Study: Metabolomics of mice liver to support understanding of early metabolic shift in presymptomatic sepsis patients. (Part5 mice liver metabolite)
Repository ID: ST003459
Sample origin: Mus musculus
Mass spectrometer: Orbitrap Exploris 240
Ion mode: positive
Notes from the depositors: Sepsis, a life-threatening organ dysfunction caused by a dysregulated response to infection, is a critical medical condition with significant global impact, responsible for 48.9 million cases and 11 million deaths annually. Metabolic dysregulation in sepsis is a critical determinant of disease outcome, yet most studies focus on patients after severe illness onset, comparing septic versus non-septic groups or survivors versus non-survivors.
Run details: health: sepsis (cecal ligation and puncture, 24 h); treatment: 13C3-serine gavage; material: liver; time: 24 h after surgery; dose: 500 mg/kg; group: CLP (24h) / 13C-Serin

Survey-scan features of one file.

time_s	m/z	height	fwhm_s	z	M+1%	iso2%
375	657.976	1.3e6	3	-	-	-
375	658.176	1.1e6	3	-	-	-
375	261.127	1.0e6	3	-	-	-
375	529.651	9.4e5	3	3	89	-
375	822.218	8.6e5	3	2	60	-
375	658.376	8.4e5	3	-	-	-
375	657.775	7.5e5	3	1	30	-
375	442.790	5.4e5	3	2	56	-
375	658.577	5.3e5	3	-	-	-
375	548.648	5.1e5	3	-	-	-
375	548.481	5.0e5	3	3	82	-
375	821.967	4.5e5	3	2	145	-
375	343.198	4.5e5	3	-	-	-
375	793.974	2.4e5	3	2	118	-
375	332.182	2.1e5	5	-	-	-
375	548.315	2.0e5	3	-	-	-
375	419.740	1.7e5	3	-	-	-
375	662.374	1.7e5	4	-	-	-
375	365.181	1.3e5	3	-	-	-
375	371.229	1.1e5	3	-	-	-
376	354.706	1.1e6	3	-	-	-
376	332.218	5.4e5	3	-	-	-
376	715.365	5.2e5	3	2	80	-
376	708.405	4.6e5	3	-	-	-
376	239.137	4.5e5	3	-	-	-
376	296.158	4.4e5	3	-	-	-
376	185.128	3.5e5	3	-	-	-
376	354.200	3.5e5	3	-	-	-
376	637.356	2.8e5	3	-	-	-
376	530.293	2.3e5	3	-	-	-
376	378.724	1.5e5	3	-	-	-
376	508.272	7.4e5	3	3	79	-
376	581.337	5.5e5	3	2	57	-
376	516.726	4.8e5	3	2	57	-
376	419.244	4.8e5	3	-	-	-
376	485.640	4.0e5	3	3	67	-
376	297.144	3.5e5	3	-	-	-
376	209.138	3.3e5	3	-	-	-
376	761.904	2.6e5	3	2	70	-
376	387.894	1.9e5	3	-	-	-
376	435.271	1.4e5	3	-	-	-
376	397.742	1.3e5	3	-	-	-
377	281.113	1.4e6	3	-	-	-
377	147.076	7.4e5	4	-	-	-
377	362.217	6.8e5	3	-	-	-
377	320.128	6.2e5	3	-	-	-
377	581.988	4.5e5	4	3	103	-
377	342.109	4.1e5	3	-	-	-
377	612.343	3.3e5	3	-	-	-
377	689.360	2.5e5	3	-	-	-
377	536.809	2.2e5	3	-	-	-
377	605.374	1.2e5	4	-	-	-
378	625.003	1.2e6	3	3	95	-
378	275.160	9.4e5	3	-	-	-
378	575.491	8.4e5	3	-	-	-
378	576.160	7.8e5	3	-	-	-
378	701.372	7.0e5	3	-	-	-
378	701.573	6.4e5	3	-	-	-
378	215.139	6.3e5	3	-	-	-
378	695.185	5.6e5	3	-	-	-
378	694.985	4.9e5	3	-	-	-
378	329.218	4.7e5	3	-	-	-
378	701.773	4.6e5	3	-	-	-
378	701.172	4.1e5	3	-	-	-
378	348.138	4.0e5	3	-	-	-
378	612.093	3.0e5	3	-	-	-
378	707.714	3.0e5	3	3	130	-
378	683.366	2.6e5	3	-	-	-
378	482.773	2.5e5	3	2	44	-
378	584.811	2.2e5	3	-	-	-
378	187.144	1.9e5	5	-	-	-
378	579.324	1.7e5	4	-	-	-
378	667.356	1.6e5	3	-	-	-
378	359.229	1.2e5	3	-	-	-
378	539.302	1.3e6	3	3	80	-
378	441.788	1.1e6	3	2	52	-
378	606.323	8.4e5	3	2	59	-
378	481.941	8.2e5	3	3	124	-
378	358.207	7.3e5	3	-	-	-
378	648.682	7.0e5	3	3	118	-
378	722.408	5.9e5	3	2	79	-
378	527.355	5.7e5	3	-	-	-
378	486.309	4.4e5	3	3	84	-
378	293.150	3.5e5	3	-	-	-
378	227.175	3.2e5	5	-	-	-
378	629.675	2.9e5	3	3	96	-
378	808.952	2.8e5	3	-	-	-
378	566.336	2.8e5	3	-	-	-
378	876.713	2.2e5	3	-	-	-
378	294.861	2.1e5	3	-	-	-
378	330.212	1.8e5	3	-	-	-
378	371.193	1.8e5	3	-	-	-
378	578.340	1.6e5	3	2	56	-
378	122.096	1.2e5	3	-	-	-
379	308.161	1.3e6	3	-	-	-
379	324.190	1.2e6	3	-	-	-
379	213.160	1.1e6	3	-	-	-
379	72.081	9.1e5	3	-	-	-
379	534.262	8.3e5	3	2	52	-
379	337.203	6.8e5	3	-	-	-
379	330.143	4.6e5	3	-	-	-
379	554.313	4.5e5	3	3	124	-
379	880.994	4.3e5	3	-	-	-
379	132.102	3.1e5	3	-	-	-
379	331.095	2.6e5	2	-	-	-
379	389.236	2.5e5	3	-	-	-
379	269.126	2.4e5	2	-	-	-
379	587.331	1.5e5	4	-	-	-
380	500.356	1.0e6	3	-	-	-
380	612.845	8.4e5	3	2	61	-
380	295.165	8.0e5	3	-	-	-
380	704.795	7.3e5	3	-	-	-
380	704.997	5.9e5	3	-	-	-
380	289.116	5.6e5	3	-	-	-
380	409.208	5.2e5	3	-	-	-
380	673.039	5.2e5	3	3	76	-
380	392.182	5.1e5	3	-	-	-
380	705.197	4.9e5	3	-	-	-
380	642.317	4.2e5	3	-	-	-
380	468.288	4.0e5	3	-	-	-
380	546.965	3.8e5	3	3	94	-
380	587.664	3.1e5	3	-	-	-
380	587.832	2.6e5	3	-	-	-
380	300.192	2.6e5	5	-	-	-
380	470.334	2.6e5	3	-	-	-
380	549.317	2.4e5	2	-	-	-
380	500.922	2.1e5	4	3	79	-
380	169.086	2.1e5	5	-	-	-
380	705.398	2.1e5	3	-	-	-
380	199.144	1.4e5	4	-	-	-
380	259.105	1.4e6	3	-	-	-
380	120.081	1.1e6	3	-	-	-
380	750.883	5.5e5	3	2	80	-
380	353.722	3.6e5	3	-	-	-
380	183.102	2.9e5	6	-	-	-
381	292.129	6.9e5	3	-	-	-
381	678.339	6.3e5	3	-	-	-
381	659.383	6.2e5	3	2	68	-
381	69.045	5.3e5	110	-	-	-
381	450.749	4.4e5	2	-	-	-
381	372.214	3.7e5	3	-	-	-
381	458.310	3.5e5	3	-	-	-
381	694.904	3.2e5	3	-	-	-
381	439.923	3.1e5	2	-	-	-
381	670.368	2.4e5	3	-	-	-
381	418.265	2.3e5	3	-	-	-
381	388.724	2.0e5	3	-	-	-
381	838.458	1.9e5	3	-	-	-
381	643.364	1.9e5	3	-	-	-
381	689.327	1.7e5	3	-	-	-
381	684.863	1.4e5	3	-	-	-
381	744.174	1.4e5	3	-	-	-
382	441.264	1.3e6	3	2	46	-
382	436.237	1.3e6	3	2	44	-
382	537.327	8.2e5	3	2	59	-
382	452.255	7.6e5	3	2	58	-
382	464.196	7.4e5	3	-	-	-
382	836.117	6.6e5	2	3	141	-
382	573.813	6.4e5	3	2	64	-
382	467.734	5.7e5	3	-	-	-
382	696.373	5.5e5	3	3	116	-
382	731.394	4.3e5	3	3	111	-
382	407.766	3.8e5	3	-	-	-
382	503.325	3.2e5	3	-	-	-
382	726.894	2.9e5	3	2	84	-
382	187.108	2.9e5	3	-	-	-
382	631.345	2.6e5	2	-	-	-
382	321.192	2.6e5	3	-	-	-
382	172.133	2.5e5	4	-	-	-
382	395.726	2.4e5	3	2	30	-
382	638.342	2.3e5	4	2	103	-
382	364.700	2.2e5	3	-	-	-
382	490.283	1.8e5	3	-	-	-
382	912.480	1.7e5	3	-	-	-
382	564.986	1.7e5	3	-	-	-
382	393.213	1.4e5	3	-	-	-
382	691.353	1.2e6	3	-	-	-
382	565.304	7.8e5	3	3	104	-
382	659.606	5.0e5	3	2	46	-
382	645.350	4.7e5	3	2	52	-
382	608.339	4.4e5	2	2	50	-
382	659.855	3.4e5	3	-	-	-
382	617.638	3.1e5	3	-	-	-
382	522.291	3.0e5	3	3	103	-
382	507.267	2.7e5	3	-	-	-
382	659.354	2.3e5	3	-	-	-
382	351.219	2.1e5	3	-	-	-
382	595.006	1.8e5	3	3	148	-
382	386.737	1.8e5	3	-	-	-
382	707.894	1.7e5	3	-	-	-
382	492.289	1.7e5	3	-	-	-
382	508.790	1.3e5	5	-	-	-
382	759.389	1.1e5	8	-	-	-
383	416.213	1.2e6	3	1	23	-
383	272.186	1.1e6	3	-	-	-
383	329.150	8.2e5	3	-	-	-
383	333.156	6.6e5	3	-	-	-
383	253.164	4.2e5	3	-	-	-
383	645.099	3.4e5	3	-	-	-
383	516.319	3.3e5	3	-	-	-
383	634.314	1.4e5	3	-	-	-
384	576.827	8.1e5	3	2	74	-
384	379.221	7.8e5	3	2	37	-
384	784.941	6.7e5	3	-	-	-
384	784.690	6.4e5	3	2	55	-
384	627.953	6.2e5	3	-	-	-
384	384.887	5.0e5	3	3	65	-
384	628.154	4.4e5	3	-	-	-
384	591.326	4.1e5	3	-	-	-
384	393.745	3.9e5	3	2	42	-
384	567.564	3.8e5	3	-	-	-
384	532.779	3.7e5	4	-	-	-
384	627.752	3.4e5	3	-	-	-
384	784.440	3.3e5	3	-	-	-
384	810.491	3.1e5	3	2	93	-
384	561.768	2.5e5	3	-	-	-
384	567.314	2.4e5	3	2	104	-
384	295.129	1.5e5	3	-	-	-
384	421.281	1.4e5	4	-	-	-
384	102.091	1.2e5	13	-	-	-
384	756.082	4.3e5	3	3	124	-
384	620.892	2.5e5	3	-	-	-
384	627.656	2.5e5	3	-	-	-
384	672.711	2.3e5	3	-	-	-
384	672.544	2.2e5	3	3	79	-
384	786.643	2.2e5	3	-	-	-
384	538.283	1.5e5	4	-	-	-
384	730.380	1.1e5	5	-	-	-
385	149.074	4.7e5	3	-	-	-
385	301.119	4.2e5	3	-	-	-
385	487.767	3.7e5	3	-	-	-
385	507.788	3.2e5	3	2	48	-
385	261.127	3.1e5	5	-	-	-
385	741.923	2.9e5	3	-	-	-
385	279.136	2.5e5	3	-	-	-
385	328.127	2.3e5	2	-	-	-
385	621.143	2.3e5	3	-	-	-
385	513.279	2.2e5	2	-	-	-
385	649.341	2.1e5	3	-	-	-
385	742.175	1.9e5	3	-	-	-
385	503.747	1.8e5	3	-	-	-
385	278.233	1.2e5	3	-	-	-
386	417.745	1.2e6	3	2	43	-
386	482.764	1.2e6	3	2	49	-
386	418.753	1.0e6	3	-	-	-
386	402.233	6.9e5	3	-	-	-
386	324.189	4.6e5	5	-	-	-
386	544.789	4.3e5	3	-	-	-
386	366.202	3.9e5	5	-	-	-
386	539.257	3.1e5	3	-	-	-
386	361.714	3.0e5	3	-	-	-
386	396.740	2.5e5	3	-	-	-
386	692.370	1.3e5	3	-	-	-
386	105.033	1.2e6	3	-	-	-
386	180.065	1.2e6	3	-	-	-
386	524.598	1.1e6	3	3	85	-
386	632.011	9.3e5	3	3	127	-
386	701.912	6.9e5	3	2	82	-
386	780.947	6.0e5	3	2	61	-
386	613.331	5.8e5	3	2	59	-
386	491.254	5.5e5	3	-	-	-
386	346.216	5.2e5	3	-	-	-
386	742.421	5.2e5	3	-	-	-
386	786.394	3.6e5	3	2	80	-
386	703.379	3.5e5	3	-	-	-
386	474.260	3.3e5	3	2	50	-
386	371.714	3.1e5	3	-	-	-
386	702.877	2.2e5	3	-	-	-
386	603.350	2.1e5	3	-	-	-
386	579.324	2.0e5	5	-	-	-
386	407.229	1.7e5	5	-	-	-
387	302.208	1.1e6	5	-	-	-
387	281.150	1.0e6	3	-	-	-
387	512.300	8.7e5	3	3	85	-
387	724.380	7.1e5	2	-	-	-
387	724.631	5.5e5	3	-	-	-
387	202.107	4.9e5	3	-	-	-
387	564.344	4.7e5	4	3	96	-
387	390.203	4.6e5	3	-	-	-
387	216.123	4.3e5	3	-	-	-
387	686.390	4.1e5	3	2	88	-
387	767.947	4.1e5	3	2	88	-
387	272.090	3.3e5	3	-	-	-
387	557.323	3.2e5	2	-	-	-
387	202.180	2.8e5	3	-	-	-
387	529.269	2.5e5	3	3	108	-
387	423.760	2.4e5	3	-	-	-
387	589.983	1.9e5	3	3	87	-
387	423.509	1.9e5	3	-	-	-
387	609.331	1.7e5	2	-	-	-
387	778.928	1.5e5	3	-	-	-
387	528.293	1.2e5	3	-	-	-
388	733.902	8.5e5	3	2	88	-
388	354.200	6.1e5	3	-	-	-
388	706.385	5.5e5	3	2	88	-
388	421.256	4.8e5	3	-	-	-
388	215.139	4.5e5	3	-	-	-
388	701.044	4.2e5	3	3	115	-
388	583.378	3.5e5	5	2	57	-
388	316.223	2.9e5	3	-	-	-
388	334.140	2.2e5	3	-	-	-
388	156.102	1.8e5	4	-	-	-
388	507.227	1.7e5	3	-	-	-
388	784.083	9.7e5	3	3	126	-
388	658.360	9.3e5	3	2	66	-
388	678.110	8.1e5	3	2	61	-
388	678.360	7.7e5	3	1	10	-
388	588.565	7.2e5	3	-	-	-
388	677.859	5.1e5	3	-	-	-
388	695.868	3.3e5	3	2	81	-
388	347.171	2.8e5	2	-	-	-
388	903.810	2.1e5	3	-	-	-
388	710.376	1.9e5	3	-	-	-
388	745.394	1.7e5	3	-	-	-
388	806.395	1.7e5	3	-	-	-
388	389.588	1.6e5	4	-	-	-
388	756.397	1.4e5	3	-	-	-
388	806.594	1.2e5	3	-	-	-
389	249.127	1.1e6	3	-	-	-
389	117.070	8.0e5	4	-	-	-
389	573.817	6.0e5	3	2	64	-
389	371.228	5.7e5	3	-	-	-
389	298.116	5.7e5	3	-	-	-
389	267.168	5.7e5	3	-	-	-
389	205.083	5.7e5	4	-	-	-
389	588.314	5.6e5	3	2	93	-
389	359.229	5.5e5	3	-	-	-
389	86.096	5.3e5	3	-	-	-
389	649.869	4.2e5	3	-	-	-
389	754.892	3.9e5	3	2	92	-
389	259.108	3.7e5	3	-	-	-
389	545.670	3.6e5	3	-	-	-
389	827.103	2.5e5	3	-	-	-
389	433.581	2.1e5	3	-	-	-
389	728.132	1.7e5	3	-	-	-
390	559.672	1.3e6	3	3	85	-
390	536.299	9.4e5	3	2	58	-
390	508.612	8.6e5	3	3	95	-
390	492.279	6.9e5	3	-	-	-
390	625.843	6.2e5	4	2	58	-
390	530.320	5.9e5	3	2	58	-
390	104.053	5.3e5	3	-	-	-
390	420.256	4.1e5	3	-	-	-
390	316.127	3.7e5	3	-	-	-
390	417.565	3.6e5	3	3	57	-
390	472.325	2.3e5	4	-	-	-
390	377.184	2.2e5	3	-	-	-
390	691.392	2.2e5	3	-	-	-
390	728.385	1.5e5	3	-	-	-
390	633.818	1.3e5	3	-	-	-
390	378.734	1.4e6	3	2	34	-
390	490.786	1.3e6	3	2	48	-
390	285.124	8.8e5	3	-	-	-
390	478.319	7.1e5	3	2	51	-
390	458.309	5.1e5	3	-	-	-
390	317.147	4.4e5	3	-	-	-
390	773.405	4.4e5	3	2	102	-
390	822.776	4.0e5	3	3	178	-
390	373.281	3.8e5	3	-	-	-
390	727.099	3.2e5	3	-	-	-
390	716.181	2.8e5	3	-	-	-
390	489.281	2.4e5	3	-	-	-
390	565.299	2.1e5	5	-	-	-
390	753.066	1.8e5	3	3	121	-
390	652.311	1.6e5	3	-	-	-
390	652.063	1.5e5	3	-	-	-
391	243.170	1.3e6	3	-	-	-
391	387.260	1.1e6	5	-	-	-
391	309.145	8.6e5	3	-	-	-
391	586.831	4.1e5	3	-	-	-
391	546.314	3.7e5	3	-	-	-
391	675.881	2.8e5	3	2	71	-
391	782.398	2.2e5	3	-	-	-
391	829.011	2.2e5	5	-	-	-
391	414.249	2.1e5	3	-	-	-
391	617.583	2.0e5	3	-	-	-
391	196.096	1.2e5	5	-	-	-
392	787.954	9.4e5	3	2	91	-
392	166.086	6.0e5	3	-	-	-
392	174.149	5.5e5	3	-	-	-
392	401.287	5.0e5	3	-	-	-
392	533.349	4.8e5	3	2	57	-
392	72.081	4.6e5	3	-	-	-
392	446.260	4.6e5	3	-	-	-
392	789.938	4.5e5	3	2	89	-
392	725.909	4.2e5	3	2	103	-
392	382.245	3.9e5	3	-	-	-
392	673.358	3.5e5	3	2	62	-
392	603.335	3.2e5	3	-	-	-
392	626.812	3.2e5	4	2	77	-
392	636.356	3.1e5	4	3	107	-
392	843.217	2.7e5	3	-	-	-
392	409.242	2.5e5	5	-	-	-
392	579.981	2.4e5	3	3	123	-
392	770.132	2.3e5	3	-	-	-
392	577.309	2.0e5	4	-	-	-
392	625.337	1.8e5	3	-	-	-
392	577.851	1.8e5	3	-	-	-
392	288.192	1.8e5	3	-	-	-
392	573.332	1.6e5	5	-	-	-
